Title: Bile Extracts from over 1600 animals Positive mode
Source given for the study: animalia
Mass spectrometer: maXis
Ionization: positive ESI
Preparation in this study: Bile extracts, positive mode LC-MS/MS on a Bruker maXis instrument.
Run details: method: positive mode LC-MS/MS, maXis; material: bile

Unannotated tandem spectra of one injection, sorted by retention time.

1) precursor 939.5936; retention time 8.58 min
123.0653,1 / 140.0678,1 / 158.9622,2 / 165.0119,1 / 184.0748,1 / 189.1306,1 / 200.9498,1 / 216.9182,1 / 219.1652,1 / 226.9156,1 / 226.9549,3 / 270.9730,2 / 294.9346,1 / 323.9556,1 / 326.9011,1 / 330.9016,1 / 336.9380,1 / 346.7807,1 / 365.2677,1 / 455.2609,1 / 540.8082,1 / 661.4084,1 / 680.4816,1 / 739.5018,1 / 937.5631,5 / 939.5951,100

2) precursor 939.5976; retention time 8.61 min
162.0514,1 / 184.0718,2 / 200.9487,2 / 216.9234,1 / 226.9496,3 / 270.9810,2 / 286.9355,1 / 287.0039,1 / 294.9512,1 / 336.9204,1 / 362.9271,1 / 394.8958,1 / 405.8973,1 / 430.8338,1 / 488.7710,1 / 498.8615,1 / 524.5358,1 / 528.3140,1 / 661.3779,1 / 661.4212,2 / 737.7260,1 / 936.9822,1 / 937.5070,1 / 937.5684,1 / 939.6003,100

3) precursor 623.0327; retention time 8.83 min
216.9228,10 / 226.9524,11 / 269.9431,12 / 284.8141,5 / 287.9497,8 / 289.9444,10 / 291.9377,6 / 311.9412,5 / 313.1831,5 / 331.9382,5 / 349.9645,7 / 351.9597,15 / 353.9428,8 / 373.9722,6 / 391.9804,6 / 393.9164,8 / 393.9703,26 / 395.9583,11 / 411.9727,8 / 413.9746,23 / 415.9591,22 / 416.9630,8 / 455.9815,23 / 457.9811,6 / 475.9967,39 / 477.9852,48 / 478.9753,6 / 479.9913,5 / 495.9979,8 / 539.9112,7 / 540.0074,100 / 540.9916,16 / 541.0287,11 / 558.0164,40 / 602.0268,5 / 623.0355,79

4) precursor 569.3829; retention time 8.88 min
158.9603,6 / 184.8915,8 / 185.8954,2 / 200.9513,3 / 213.0206,2 / 221.2205,2 / 226.9037,2 / 226.9497,16 / 227.8887,2 / 231.9296,2 / 250.8645,2 / 252.8477,2 / 252.8766,8 / 284.7993,4 / 294.8746,2 / 299.1244,3 / 312.3055,2 / 320.8666,2 / 401.1944,5 / 569.3840,100

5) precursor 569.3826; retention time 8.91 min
121.0296,2 / 158.9347,3 / 158.9654,15 / 159.9737,3 / 162.0454,3 / 184.8879,6 / 200.9163,3 / 226.8623,3 / 226.9489,23 / 227.9530,5 / 252.8722,5 / 329.1785,4 / 362.8963,3 / 401.1513,4 / 401.2053,2 / 402.2061,2 / 502.1951,2 / 567.5702,4 / 569.3835,100

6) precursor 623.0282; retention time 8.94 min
123.9921,5 / 125.9935,8 / 158.9616,16 / 200.9549,8 / 204.9732,5 / 216.9232,7 / 226.9493,16 / 248.9848,7 / 274.9156,6 / 284.8129,6 / 291.9319,7 / 292.9155,5 / 316.9353,5 / 331.9063,6 / 331.9494,9 / 349.9586,6 / 351.9335,12 / 351.9626,7 / 352.0291,6 / 353.9450,6 / 391.9908,6 / 393.9680,14 / 394.9761,7 / 395.9633,12 / 413.9762,17 / 415.9657,14 / 416.9610,7 / 455.9850,22 / 476.0006,26 / 477.9132,5 / 477.9904,39 / 540.0053,100 / 541.0029,7 / 558.0183,25 / 621.4229,5 / 623.0257,85

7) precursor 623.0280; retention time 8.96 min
146.0050,5 / 158.9592,10 / 167.9935,5 / 200.9529,6 / 216.9221,15 / 226.9596,10 / 245.9412,5 / 252.8771,7 / 287.9521,6 / 289.9336,7 / 290.9252,7 / 311.2990,8 / 329.9586,8 / 331.9565,13 / 333.9516,5 / 340.3354,6 / 351.9510,9 / 352.9356,6 / 353.9580,9 / 358.3719,5 / 393.9689,24 / 395.9550,7 / 411.9830,5 / 413.9707,18 / 414.9691,6 / 415.9685,13 / 416.9409,5 / 455.9849,15 / 457.9814,6 / 475.9904,23 / 477.9885,29 / 478.9880,6 / 540.0085,100 / 540.9987,12 / 558.0286,25 / 623.0252,72

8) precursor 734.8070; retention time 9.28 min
135.0073,12 / 158.9621,30 / 184.0760,24 / 184.8835,6 / 185.0727,5 / 200.9530,36 / 216.9282,5 / 218.9171,7 / 226.9533,100 / 260.9484,6 / 270.9813,12 / 294.9350,5 / 337.9429,5 / 362.9214,15 / 392.8727,6 / 430.0457,5

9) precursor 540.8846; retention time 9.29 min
135.0065,22 / 158.9662,8 / 200.9527,100 / 202.9973,6 / 226.9486,7 / 244.8773,5 / 252.8802,11 / 256.2279,6 / 257.1159,5 / 270.9762,5 / 285.2917,6 / 299.0497,6 / 497.3690,5

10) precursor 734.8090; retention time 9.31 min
158.9642,19 / 184.0717,13 / 200.9542,20 / 216.9264,7 / 218.9198,5 / 226.9527,100 / 260.9217,4 / 268.9609,4 / 270.9724,7 / 326.9074,8 / 339.1119,4 / 362.8885,5 / 362.9084,7 / 370.7727,4 / 392.8855,5 / 497.3933,5 / 532.9310,4 / 666.0374,4 / 691.5114,6

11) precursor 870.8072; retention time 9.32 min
135.0033,8 / 158.9691,24 / 200.9530,25 / 216.9243,12 / 226.9503,100 / 227.9457,6 / 228.9546,6 / 270.9715,14 / 294.8694,6 / 294.9391,16 / 312.9715,6 / 326.8857,7 / 326.9167,11 / 331.2040,6 / 336.9213,15 / 339.9953,6 / 342.9095,7 / 352.8709,7 / 362.9209,23 / 394.8861,9 / 396.8730,7 / 404.8565,6 / 430.9133,15 / 439.8660,6 / 460.8776,7 / 466.9143,6 / 498.3363,6 / 498.9021,6 / 532.8391,8 / 556.8715,7 / 565.3249,6

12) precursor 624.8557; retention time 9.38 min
134.9999,2 / 158.9669,4 / 168.0053,2 / 200.9593,5 / 216.9237,10 / 217.9260,2 / 218.9198,5 / 226.9482,19 / 243.9509,2 / 266.9346,2 / 268.9986,2 / 289.9506,2 / 291.9387,2 / 329.9538,2 / 331.9555,3 / 334.9454,2 / 351.9698,3 / 352.9461,2 / 393.9261,2 / 393.9673,6 / 395.9630,2 / 413.9724,3 / 415.9677,4 / 416.9445,2 / 455.9819,8 / 475.9888,3 / 477.9938,9 / 539.9225,2 / 539.9999,16 / 541.0066,2 / 558.0073,4 / 621.8752,4 / 621.9238,6 / 622.0292,100 / 622.8958,3 / 623.0339,22
